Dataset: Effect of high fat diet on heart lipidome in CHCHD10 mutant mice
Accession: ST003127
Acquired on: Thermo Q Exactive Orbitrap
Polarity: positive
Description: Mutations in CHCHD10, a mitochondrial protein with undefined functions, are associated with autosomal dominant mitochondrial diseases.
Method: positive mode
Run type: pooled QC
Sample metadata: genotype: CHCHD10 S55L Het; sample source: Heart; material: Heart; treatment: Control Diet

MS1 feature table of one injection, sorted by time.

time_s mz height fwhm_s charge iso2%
1267 822.6387 4.2e5 7 - -
1267 383.3299 4.1e5 11 - -
1267 589.5181 3.9e5 13 - -
1268 693.5408 5.8e6 9 1 12
1268 667.5258 5.4e6 11 - -
1268 624.5549 2.7e6 19 1 12
1268 756.6327 2.3e6 13 1 27
1268 709.5160 2.0e6 8 1 17
1268 909.7062 1.7e6 13 1 22
1268 618.5203 6.8e5 7 - -
1268 657.4839 6.3e5 14 - -
1268 389.3041 5.6e5 9 - -
1268 772.6409 4.9e5 8 - -
1270 806.6038 5.4e6 11 1 -
1270 602.5468 3.7e6 9 1 -
1270 782.6487 3.3e6 14 1 -
1270 770.5657 2.9e6 12 1 -
1270 758.6019 2.6e6 24 1 -
1270 650.5705 2.2e6 11 1 16
1270 632.5967 1.8e6 17 1 -
1270 894.6919 1.4e6 11 - -
1270 671.5569 1.1e6 11 1 -
1270 629.5104 9.6e5 11 1 -
1270 828.5865 8.4e5 11 1 -
1270 684.5036 8.0e5 9 - -
1270 728.5973 7.9e5 21 - -
1270 633.5794 5.5e5 10 - -
1270 655.5258 5.5e5 8 - -
1270 777.5612 5.4e5 11 - -
1270 665.4598 4.6e5 16 - -
1270 931.6879 4.5e5 10 1 -
1270 634.5752 4.2e5 9 - -
1270 797.6219 3.9e5 16 - -
1271 796.5817 4.4e6 12 1 -
1271 612.5910 1.7e6 14 1 79
1271 1145.1229 1.0e6 5 1 -
1271 818.5626 7.1e5 8 - -
1271 745.6212 6.6e5 9 - -
1271 928.7593 5.8e5 14 - -
1271 654.5788 5.8e5 8 - -
1271 812.5535 5.0e5 8 - -
1271 769.4215 4.6e5 8 - -
1272 638.6546 7.4e6 9 1 14
1272 624.6416 4.3e6 9 1 11
1272 610.6255 4.1e6 9 1 12
1272 1152.1059 3.7e6 6 1 28
1272 609.6034 3.3e6 10 1 -
1272 623.6185 3.3e6 10 - -
1272 824.6144 3.0e6 9 - -
1272 603.5209 2.9e6 9 1 -
1272 626.5346 2.8e6 10 - -
1272 960.7327 2.4e6 9 1 18
1272 852.6819 2.1e6 10 1 -
1272 982.7139 1.7e6 8 1 -
1272 1171.1384 1.5e6 8 1 -
1272 310.3096 1.2e6 9 - -
1272 876.6829 1.2e6 9 1 -
1272 282.2787 1.1e6 10 - -
1272 618.5445 9.0e5 9 - -
1272 720.6710 8.7e5 8 1 -
1272 893.6798 7.8e5 9 - -
1272 650.6177 5.0e5 10 - -
1274 792.6677 3.1e6 8 1 16
1274 838.6808 1.9e6 10 - -
1274 764.6389 1.7e6 17 1 -
1274 800.6522 1.7e6 13 - -
1274 1136.8011 1.1e6 9 1 -
1274 752.6497 9.9e5 10 1 -
1274 728.6384 9.8e5 9 1 -
1274 744.5886 8.6e5 20 1 -
1274 1158.7830 7.0e5 8 1 -
1274 795.6073 4.6e5 13 - -
1274 1193.1218 4.6e5 8 - -
1274 707.7008 4.4e5 8 - -
1274 631.6205 4.2e5 6 - -
1274 281.2944 4.0e5 5 - -
1275 628.5628 4.1e6 10 1 -
1275 759.5709 2.7e6 5 - -
1275 808.5811 1.6e6 8 - -
1275 783.5712 8.5e5 22 - -
1275 630.6166 6.1e5 12 - -
1275 790.5350 4.9e5 10 - -
1275 681.4820 4.9e5 41 - -
1275 766.5349 4.6e5 22 - -
1275 718.5729 4.2e5 6 - -
1276 804.6455 7.0e6 10 1 -
1276 849.6800 1.6e6 9 1 -
1276 848.6372 1.6e6 9 1 -
1276 388.2923 4.7e5 5 - -
1277 698.5916 1.3e6 20 1 -
1277 924.7822 7.9e5 12 1 -
1277 383.3300 4.0e5 30 - -
1279 880.6756 1.9e6 10 1 -
1279 922.7667 7.4e5 19 - -
1279 933.7931 3.9e5 8 - -
1280 833.7083 4.2e6 10 1 12
1280 774.6357 2.5e6 9 1 -
1280 1010.7485 1.6e6 5 1 -
1280 822.6221 1.5e6 7 - -
1280 858.6358 8.9e5 6 - -
1280 908.6427 6.9e5 4 - -
1280 855.6921 5.2e5 8 - -
1281 766.6538 6.3e6 8 1 12
1281 839.6373 4.7e6 9 1 -
1281 604.6014 1.2e6 10 - -
1281 719.5553 8.5e5 10 - -
1281 822.6709 7.8e5 10 - -
1281 622.6125 6.8e5 9 - -
1281 724.6079 6.4e5 20 1 -
1281 891.6545 5.1e5 6 - -
1283 878.6975 2.8e6 9 1 -
1283 652.5506 2.4e6 20 - -
1283 678.5656 2.4e6 9 1 -
1283 754.6536 2.0e6 16 1 -
1283 860.6370 9.6e5 10 - -
1283 950.7995 7.6e5 16 1 -
1283 882.6886 7.5e5 10 - -
1283 862.6291 7.4e5 5 1 -
1283 704.6151 6.7e5 11 - -
1283 670.5352 6.4e5 8 - -
1283 948.7826 5.6e5 8 1 -
1283 682.6328 4.8e5 10 - -
1283 676.5853 4.5e5 8 - -
1283 902.7423 3.9e5 23 - -
1284 714.6013 5.0e6 9 1 13
1284 607.4691 2.8e6 9 1 -
1284 628.5368 1.5e6 9 - -
1284 780.6680 1.2e6 14 1 -
1284 1167.7780 1.2e6 13 1 -
1284 287.2362 1.1e6 9 - -
1284 1184.8062 1.1e6 9 1 -
1284 550.6279 6.9e5 26 - -
1284 269.2256 5.3e5 5 - -
1285 1186.0159 3.7e6 8 1 33
1285 784.5851 3.1e6 8 1 -
1285 611.5401 2.6e6 9 - -
1285 361.2729 2.5e6 11 1 -
1285 655.5641 2.0e6 9 1 -
1285 784.6202 1.9e6 9 1 -
1285 569.5129 1.5e6 8 1 -
1285 832.6190 1.1e6 9 - -
1285 807.5692 8.5e5 12 - -
1285 671.5586 8.1e5 8 1 -
1285 1189.7620 7.4e5 16 - -
1285 473.3980 6.0e5 42 - -
1285 566.5500 5.9e5 4 - -
1287 646.5753 6.5e6 9 1 14
1287 808.6189 5.4e6 12 1 -
1287 912.7051 5.0e6 9 1 22
1287 672.5909 2.3e6 8 1 -
1287 651.5306 1.9e6 10 - -
1287 895.6794 1.3e6 9 1 -
1287 712.6070 8.7e5 21 - -
1287 535.5076 8.4e5 14 - -
1287 861.6391 7.5e5 13 - -
1287 625.5162 5.8e5 8 - -
1287 311.2574 5.8e5 14 - -
1287 831.6064 5.1e5 22 - -
1288 856.6765 5.5e6 10 1 16
1288 725.3951 2.4e6 10 1 -
1288 852.6824 1.7e6 10 1 -
1288 798.6325 1.3e6 11 - -
1288 654.6022 9.5e5 10 1 -
1288 958.8051 8.1e5 14 1 -
1288 923.7718 6.0e5 16 - -
1289 918.6951 2.4e6 10 1 -
1289 1193.7951 1.7e6 22 - -
1289 680.6178 1.2e6 17 - -
1289 521.4921 8.1e5 42 1 -
1289 265.2518 8.1e5 8 - -
1289 900.7252 5.3e5 13 - -
1291 704.5813 1.3e6 12 - -
1291 620.5594 8.6e5 10 - -
1291 917.6600 7.1e5 13 - -
1291 738.6227 6.6e5 14 - -
1291 591.5814 6.4e5 9 - -
1291 850.6293 6.3e5 9 - -
1292 830.6044 8.6e5 12 - -
1292 751.5609 7.3e5 14 - -
1292 920.7527 5.5e5 13 - -
1292 728.5031 5.2e5 6 - -
1292 766.5782 4.4e5 91 - -
1292 797.5856 3.9e5 4 - -
1293 387.2886 1.5e6 18 1 -
1293 1194.7987 1.2e6 19 1 -
1293 670.5749 7.8e5 14 1 -
1293 679.5692 6.6e5 10 - -
1293 490.4247 5.2e5 10 - -
1293 765.6418 4.7e5 8 - -
1294 746.6063 4.5e6 7 1 17
1294 365.3042 8.6e5 14 - -
1294 700.5863 7.7e5 5 - -
1294 772.6557 7.1e5 10 - -
1294 645.5639 5.9e5 6 - -
1294 713.6097 4.8e5 12 - -
1294 711.5138 3.9e5 15 - -
1295 669.5407 6.6e6 11 1 16
1295 810.6352 2.3e6 10 1 -
1295 685.5161 1.8e6 9 1 -
1295 746.6405 1.8e6 11 1 -
1295 367.3199 1.2e6 10 - -
1295 854.6969 1.0e6 11 - -
1295 878.7412 8.6e5 13 1 -
1295 1070.3268 5.6e5 7 1 98
1295 694.6326 4.7e5 12 - -
1295 582.5808 4.2e5 9 - -
1295 731.5768 3.9e5 11 - -
1295 599.5023 3.8e5 9 - -
1297 337.2729 8.3e6 9 1 -
1297 695.7008 5.3e6 9 1 13
1297 1188.1546 4.5e6 6 1 38
1297 681.6851 4.3e6 9 1 13
1297 632.5369 3.8e6 9 1 17
1297 747.7319 3.8e6 10 1 16
1297 974.7486 3.5e6 9 1 23
1297 733.7163 3.0e6 9 1 15
1297 638.6148 2.9e6 17 1 -
1297 684.5684 2.9e6 11 1 -
1297 558.5603 2.0e6 10 - -
1297 690.6484 1.7e6 10 - -
1297 652.6342 1.7e6 9 1 -
1297 838.6308 1.5e6 10 - -
1297 834.6348 1.4e6 9 1 -
1297 704.6645 1.4e6 8 1 -
1297 648.5627 1.3e6 9 - -
1297 552.5712 1.3e6 6 1 -
1297 996.7300 1.3e6 10 1 -
1297 828.6836 9.8e5 10 - -
1297 920.7069 9.0e5 26 1 -
1297 667.6671 8.7e5 8 1 -
1297 719.7017 8.1e5 9 1 -
1297 674.5553 5.6e5 11 - -
1297 626.6064 5.4e5 13 - -
1298 605.5493 4.1e6 6 1 -
1298 578.6584 3.1e6 10 1 -
1298 579.5341 2.8e6 10 1 -
1298 1052.7870 1.9e6 10 1 27
1298 726.6230 1.5e6 16 1 -
1298 561.5235 1.4e6 11 1 -
1298 622.5758 1.4e6 9 1 -
1298 559.5637 1.3e6 8 - -
1298 601.5168 1.1e6 15 1 -
1298 596.5607 9.4e5 10 - -
1298 610.5917 8.1e5 8 - -
1298 588.5425 8.1e5 5 - -
1298 264.2678 6.8e5 9 - -
1298 512.5030 6.8e5 11 - -
1298 833.6986 6.7e5 11 - -
1298 781.5904 6.3e5 18 - -
1298 611.5941 6.2e5 8 - -
1298 1057.7417 5.8e5 8 - -
1298 861.6743 3.8e5 9 - -
1299 758.6041 6.7e6 12 1 -
1299 840.6431 8.7e5 14 1 -
1299 786.6787 6.3e5 6 - -
1299 883.6970 4.3e5 10 - -
1301 732.5883 4.2e6 10 1 -
1301 752.6382 2.1e6 13 1 -
1301 495.4763 1.1e6 10 1 -
1301 754.5706 6.2e5 10 - -
1301 742.6170 5.4e5 15 - -
1301 882.6931 4.7e5 9 - -
1301 863.6952 4.3e5 11 - -
1301 766.5349 4.0e5 12 - -
1301 262.2521 3.9e5 9 - -
1301 921.7551 3.8e5 8 - -
1302 841.7137 6.3e6 12 1 21
1302 721.7164 3.8e6 9 1 20
1302 707.7008 3.1e6 9 1 15
1302 658.5523 2.6e6 9 1 21
1302 714.6019 2.1e6 9 - -
1302 579.5824 2.0e6 13 1 -
1302 678.6493 1.4e6 11 - -
1302 584.5758 1.2e6 9 1 -
1302 656.5679 8.2e5 9 - -
1302 691.6512 7.4e5 11 - -
1302 916.6758 4.6e5 8 - -
1302 680.7021 4.3e5 5 - -
1303 894.6923 8.6e6 9 1 -
1303 664.6315 2.2e6 9 1 -
1303 904.7573 2.0e6 31 1 -
1303 874.6517 1.9e6 16 1 61
1303 693.5419 1.7e6 11 1 -
1303 866.6592 1.1e6 13 1 -
1303 774.6354 9.4e5 11 - -
1303 693.6851 9.3e5 10 1 -
1303 779.6571 8.0e5 13 - -
1303 673.5952 7.9e5 8 - -
1303 807.6813 7.4e5 9 - -
1303 709.5145 6.5e5 11 1 -
1303 825.6793 6.3e5 8 - -
1303 809.5857 4.9e5 14 - -
1303 786.6336 4.9e5 21 - -
1303 618.6169 4.9e5 8 - -
1303 665.4592 3.9e5 65 - -
1305 758.5676 4.9e6 16 1 -
1305 780.6684 2.2e6 9 1 -
1305 782.5675 1.3e6 29 - -
1305 831.7083 9.7e5 9 - -
1305 1102.8036 4.6e5 8 - -
1306 853.6530 5.4e6 10 1 29
1306 768.6268 6.7e5 8 - -
1306 1121.9955 5.1e5 62 - -
1306 743.7041 4.8e5 12 - -
1307 760.6190 2.9e6 11 1 16
1307 1024.7643 2.0e6 10 1 61
1307 363.2885 8.1e5 10 - -
1307 734.6013 7.4e5 7 - -
1307 667.5958 6.6e5 8 - -
1307 905.6677 5.1e5 11 - -
1307 783.6069 5.1e5 8 - -
1309 647.5578 3.3e6 10 1 11
1309 838.1814 1.0e6 10 - -
1309 598.5582 6.6e5 8 - -
1309 760.6555 4.7e5 10 1 -
1309 852.7254 4.2e5 14 - -
1310 740.6391 3.6e6 11 1 16
1310 685.5151 2.1e6 10 1 -
1310 385.2729 1.5e6 10 1 -
1310 922.6582 1.1e6 14 1 -
1310 745.5934 5.6e5 11 - -
1310 896.6353 4.1e5 19 1 -
1311 669.5415 7.6e6 10 1 -
1311 670.5755 3.2e6 10 1 -
1311 646.5761 2.5e6 14 1 -
1311 676.5857 1.6e6 8 1 -
1311 892.6745 1.1e6 8 1 -
1311 651.5308 9.0e5 19 1 -
1311 591.5335 8.6e5 8 1 -
1311 493.3880 8.4e5 10 - -
1311 467.3723 7.2e5 11 - -
1311 1076.7868 5.9e5 11 - -
1311 600.5547 4.9e5 13 - -
1311 831.6650 4.3e5 15 - -
1311 790.5357 3.9e5 20 - -
1313 766.6541 7.5e6 11 1 15
1313 652.5864 4.0e6 14 1 13
1313 626.5707 3.9e6 10 1 10
1313 580.6381 2.9e6 10 1 8
1313 771.6096 1.4e6 10 1 15
1313 631.5266 1.2e6 8 1 -
1313 657.5417 1.1e6 13 - -
1313 675.5312 7.9e5 8 1 -
1313 828.6900 7.7e5 10 - -
1313 617.5487 4.3e5 14 1 -
1313 353.3042 4.3e5 10 - -
1313 327.2885 4.0e5 7 - -
1313 683.4994 3.9e5 6 - -
1314 792.6698 5.0e6 11 1 -
1314 666.6381 3.8e6 9 1 11
1314 389.3042 1.3e6 14 1 -
1314 688.6199 9.6e5 9 1 -
1314 797.6254 7.3e5 11 1 -
1314 850.6722 6.1e5 7 - -
1314 1146.3450 4.7e5 9 - -
1314 1144.3456 3.9e5 6 1 -
1316 596.5969 5.0e6 9 1 9
1316 784.6638 2.0e6 10 1 -
1316 810.6804 1.8e6 13 1 -
1316 930.7739 1.3e6 30 1 -
1316 876.7254 7.5e5 15 1 -
1316 618.5784 6.8e5 7 - -
1316 509.4921 6.0e5 18 - -
1317 802.6306 2.8e6 10 1 15
1317 640.6222 2.5e6 13 1 42
1317 852.6462 2.4e6 10 - -
1317 716.6174 2.4e6 11 1 16
1317 714.6026 1.1e6 9 1 -
1317 776.6141 7.0e5 9 1 -
1317 721.5726 6.4e5 10 1 -
1317 920.7088 4.0e5 7 1 -
1317 952.8138 3.9e5 14 - -
1319 695.5573 3.9e6 9 1 12
1319 660.6283 2.1e6 10 1 11
1319 677.5468 1.9e6 8 1 26
1319 711.5302 9.5e5 9 1 -
1319 678.6031 6.7e5 10 - -
1319 897.7126 6.5e5 11 - -
1319 824.6127 6.4e5 9 1 -
1319 909.7122 6.4e5 28 1 -
1319 773.6524 6.1e5 11 - -
1319 681.6844 4.7e5 6 - -
1319 662.6037 4.3e5 13 1 -
1320 630.5785 6.9e6 8 - -
1320 672.5915 4.6e6 10 1 -
1320 832.6759 1.8e6 8 1 -
1320 709.7163 1.3e6 8 1 -
1320 756.6695 8.1e5 8 1 -
1320 637.5553 7.5e5 10 - -
1320 652.6318 6.5e5 8 1 -
1320 907.6990 6.2e5 17 - -
1320 696.7031 5.8e5 6 - -
1320 797.4532 4.6e5 6 - -
1321 628.5504 4.8e6 10 - -
1321 858.6920 3.8e6 10 1 17
1321 648.5913 3.4e6 10 1 11
1321 902.7426 2.2e6 16 1 -
1321 653.5473 2.0e6 10 - -
1321 659.5217 1.7e6 10 1 -
1321 544.4926 6.2e5 11 - -
